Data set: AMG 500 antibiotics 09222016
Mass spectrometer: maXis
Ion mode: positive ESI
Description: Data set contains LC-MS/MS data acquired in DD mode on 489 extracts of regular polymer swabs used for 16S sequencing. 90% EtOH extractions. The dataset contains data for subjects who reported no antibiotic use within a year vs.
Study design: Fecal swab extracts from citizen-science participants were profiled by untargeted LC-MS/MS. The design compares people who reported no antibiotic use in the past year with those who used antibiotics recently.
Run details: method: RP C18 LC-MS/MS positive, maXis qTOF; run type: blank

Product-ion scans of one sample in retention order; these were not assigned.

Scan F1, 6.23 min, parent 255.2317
255.2337 100
109.0996 21
83.0855 18
151.0958 16
89.0572 13
195.1536 13
239.1458 13
79.0582 13
132.9598 12
88.0471 12

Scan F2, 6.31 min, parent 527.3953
527.3917 100
329.3164 14
95.0851 14
525.3772 12
524.5871 9
161.1355 9
235.2435 8
410.2925 8
75.0015 8
109.0993 7

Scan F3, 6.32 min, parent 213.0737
213.0721 100
167.1131 7
101.0129 7
149.1331 7
161.1296 5
170.0608 4

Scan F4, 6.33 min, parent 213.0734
213.0742 100
195.1278 12
89.0576 7
107.0688 6
95.0840 6
98.0587 4
194.1574 3
151.1470 2

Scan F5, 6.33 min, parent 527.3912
527.3900 100
329.3168 12
525.3819 11
97.0983 10
524.3610 8
109.1018 7
95.0853 7
389.3380 6
111.1168 6
125.0954 6

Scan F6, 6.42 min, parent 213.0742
213.0734 100
195.1224 10
123.8510 6
177.1042 6
170.0490 6
153.1343 5

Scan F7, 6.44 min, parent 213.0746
213.0725 100
196.1192 6
95.0864 5
167.1104 5

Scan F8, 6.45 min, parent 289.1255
289.1247 100
287.1095 38
227.2005 33
228.2093 16
167.1087 13
278.1517 13
89.0544 12
271.0565 11
138.1407 11
81.0663 10

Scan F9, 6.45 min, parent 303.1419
303.1399 100
301.1269 30
109.0942 13
227.1533 12
199.1683 12
107.0702 9
203.1733 9
189.8642 9
113.0567 8
115.0567 5

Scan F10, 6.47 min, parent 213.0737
213.0732 100
195.1269 12
111.1144 9
90.0597 8
95.0142 6

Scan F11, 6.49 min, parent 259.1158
259.1147 100
224.2137 2
109.1035 2
98.0550 2
257.0919 2
199.0974 1
101.0624 1
162.9181 1
240.1873 1

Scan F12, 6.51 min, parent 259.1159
259.1169 100
234.9719 2
180.9669 2
257.1892 1
85.1030 1
224.1514 1
257.2322 1
213.1615 1
239.9457 1
256.8582 1

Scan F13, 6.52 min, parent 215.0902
215.0893 100
155.1093 1
177.9877 1
197.1957 1
170.1532 1
111.0871 1

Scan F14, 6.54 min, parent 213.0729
213.0723 100
195.1195 14
133.0855 9
144.9847 8
194.1185 8
83.0839 6
197.1904 5

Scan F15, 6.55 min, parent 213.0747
213.0733 100
133.0891 15
161.1327 12
195.1318 7

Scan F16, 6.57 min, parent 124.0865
124.0873 100
123.9633 12
123.1181 11
123.0901 9

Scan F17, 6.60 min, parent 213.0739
213.0732 100
195.1302 16
97.1009 7
149.1343 6
133.0846 6
198.9904 5
120.0419 5
121.8700 5
153.1624 5
194.1137 4

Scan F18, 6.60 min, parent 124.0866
124.0858 100
81.0707 11

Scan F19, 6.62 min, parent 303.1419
303.1394 100
301.1275 47
199.1716 15
153.1309 14
102.0900 13
121.1028 11
181.1610 10
287.1096 10
137.1277 9
95.0852 9

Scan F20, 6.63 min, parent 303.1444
303.1421 100
301.1344 19
221.0717 11
163.1548 11
237.9408 8
284.2885 8
111.0859 7
84.0790 7
147.1267 7
301.2873 5

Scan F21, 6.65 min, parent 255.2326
255.2291 100
169.1557 13
121.0940 12
166.1306 10
161.9860 10
81.0689 10
183.1357 10
96.0823 9
237.2213 9
95.0877 9

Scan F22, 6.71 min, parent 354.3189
331.3055 100
313.2956 55
95.0157 49
332.3055 48
79.0201 26
131.0889 22
117.0714 22
354.3195 21
135.0840 21
314.2953 21

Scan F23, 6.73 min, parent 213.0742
213.0723 100
195.1236 12
123.0788 10
89.0594 8
133.0882 8
99.0769 7
177.1249 6

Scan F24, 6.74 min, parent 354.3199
331.3062 100
131.0884 52
117.0730 33
313.2901 30
95.0157 22
332.3092 22
79.0213 19
349.3105 17
93.0358 17
354.3221 17

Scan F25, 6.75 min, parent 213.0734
213.0735 100
127.0458 14
165.0736 10
81.0703 9
195.1272 9
161.1376 6

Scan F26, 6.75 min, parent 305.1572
305.1568 100
303.1421 75
131.0685 13
199.1697 11
151.1102 10
109.0478 8
303.3129 6
90.0588 5

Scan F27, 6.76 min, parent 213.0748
213.0727 100
195.1194 17
111.0794 11
196.1255 10
161.1287 9

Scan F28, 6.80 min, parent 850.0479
808.0002 100
850.0442 17
809.0040 15
675.9768 12
245.9406 6
243.9402 5
319.9341 4
810.0082 4
145.1022 4
847.5483 4

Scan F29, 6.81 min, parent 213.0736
213.0746 100
83.0871 35
81.0694 27
195.1089 25
195.1230 23
195.1424 19

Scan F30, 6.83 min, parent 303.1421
303.1435 100
301.1220 54
229.1388 12
153.1318 11
220.1831 10
169.0916 10
239.8817 8
165.1594 7
242.2173 7
169.1216 6

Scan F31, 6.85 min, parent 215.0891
215.0895 100
179.1387 1
213.0747 1
118.8388 1
95.0854 1

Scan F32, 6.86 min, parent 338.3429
338.3476 100
121.0970 37
321.3191 35
135.1165 34
226.2256 23
303.3053 21
107.0839 20
85.0632 19
149.1292 19
303.2766 18

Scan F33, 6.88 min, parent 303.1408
303.1412 100
301.1228 43
260.1788 10
286.2607 9
265.2170 8
241.2335 7
81.0674 7
85.1057 6
239.8854 6
301.0763 6

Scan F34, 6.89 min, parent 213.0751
213.0760 100
195.1276 26
89.0603 12
116.0797 11
100.0464 10
135.0334 9

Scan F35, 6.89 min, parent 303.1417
303.1432 100
199.1671 17
301.1307 14
199.0861 13
301.2885 11
257.0932 10
286.2447 9
260.0083 8
91.0539 7
301.0932 7

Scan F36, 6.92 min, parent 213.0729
213.0730 100
111.1146 17
124.0854 13
195.1436 12
90.0614 10
143.0853 9
125.0234 8
190.9925 8
134.0898 8
102.9637 5

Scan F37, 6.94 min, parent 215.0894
215.0909 100
212.1340 2
185.1906 2
101.0493 1

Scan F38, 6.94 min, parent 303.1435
303.1438 100
301.1264 68
278.8523 21
150.0360 16
161.0970 13
121.0693 13
199.1723 13
93.0696 11
89.0565 6

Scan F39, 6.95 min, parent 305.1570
305.1565 100
303.1365 48
199.1707 15
244.1921 13
263.8936 8
303.0826 5

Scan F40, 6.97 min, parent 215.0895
215.0887 100
113.0934 2
142.9885 2
99.0405 2

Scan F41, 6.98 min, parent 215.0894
215.0893 100
75.0589 1
197.1985 1
159.1145 1
144.9848 1
197.1225 1
81.8944 1
212.2033 1

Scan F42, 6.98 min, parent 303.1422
303.1427 100
133.1071 12
301.1658 11
245.2362 9
181.0652 9
224.1650 8
288.1190 8
301.1212 7
199.1877 7
119.0533 6

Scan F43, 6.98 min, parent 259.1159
259.1145 100
229.1745 4
118.0933 3
212.2451 3
161.1403 2
240.2352 2

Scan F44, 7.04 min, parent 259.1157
259.1144 100
257.0993 2
89.0582 2
97.0620 2
254.8937 2
204.1123 1
242.0745 1
240.2388 1

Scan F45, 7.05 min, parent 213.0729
133.0879 100
171.0679 70
195.1729 56
196.8580 34

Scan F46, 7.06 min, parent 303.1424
303.1414 100
301.1305 21
89.0610 15
107.0724 13
122.1049 13
96.0905 13
102.0892 11
285.1816 11
284.1745 10
301.2190 9

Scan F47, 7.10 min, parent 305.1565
305.1551 100
303.1424 75
137.1343 16
107.0696 11
113.0268 10
159.1195 9
145.0989 7
199.1673 6
243.2082 5

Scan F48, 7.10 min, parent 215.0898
215.0891 100
139.8943 3
179.1546 2
172.1685 1
213.2348 1

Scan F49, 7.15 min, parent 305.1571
303.1393 100
305.1555 81
91.0560 11
247.2285 10
199.1666 10
299.1900 10
240.8862 9
150.9486 8
303.0927 7
241.8830 6

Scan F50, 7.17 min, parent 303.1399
303.1415 100
301.1288 30
95.0867 12
177.1152 10
99.0723 8
227.0242 8
268.9811 6

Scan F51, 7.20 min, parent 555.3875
555.3903 100
312.2957 11
131.0881 10
81.0689 10
188.1573 9
183.2149 8
84.0912 7
225.2569 7
383.3393 6
117.0737 6

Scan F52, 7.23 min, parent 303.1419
303.1410 100
301.1243 16
115.0640 11
179.1106 10
255.0624 10
95.0892 8
301.2113 8
201.1093 7
111.1184 6
157.0612 6

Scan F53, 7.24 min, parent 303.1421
303.1406 100
301.1267 86
81.0709 13
107.0689 12
164.1082 12
301.0825 11
115.0522 10
171.0625 10
158.0910 8
260.1542 8

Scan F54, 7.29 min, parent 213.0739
213.0731 100
118.0634 17
170.0608 11
177.1246 10
86.0956 7
184.1614 4

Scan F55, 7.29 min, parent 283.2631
283.2639 100
77.0382 18
156.0656 15
127.0725 13
81.0684 13
83.0842 13
202.1058 13
133.0959 12
84.0798 12
99.0438 10

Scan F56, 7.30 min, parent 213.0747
213.0755 100
195.1218 38
123.1189 23
95.0880 17
147.1147 16
79.0518 11

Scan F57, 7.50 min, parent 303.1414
303.1392 100
301.1281 37
199.1717 12
127.0361 10
301.0860 8
237.2303 7
147.1133 7
185.1723 7
143.0675 6
213.1001 6

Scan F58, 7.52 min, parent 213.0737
213.0722 100
88.0465 19
80.0575 17
140.1145 16
172.0648 14
179.1425 14

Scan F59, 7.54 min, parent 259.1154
259.1151 100
248.2103 2
217.1517 2
241.1661 2
257.0988 2
136.0845 1
149.0875 1

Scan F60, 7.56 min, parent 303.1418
303.1400 100
301.1250 63
257.1060 17
156.0932 17
268.9951 14
243.1447 12
275.2028 12
137.1349 10
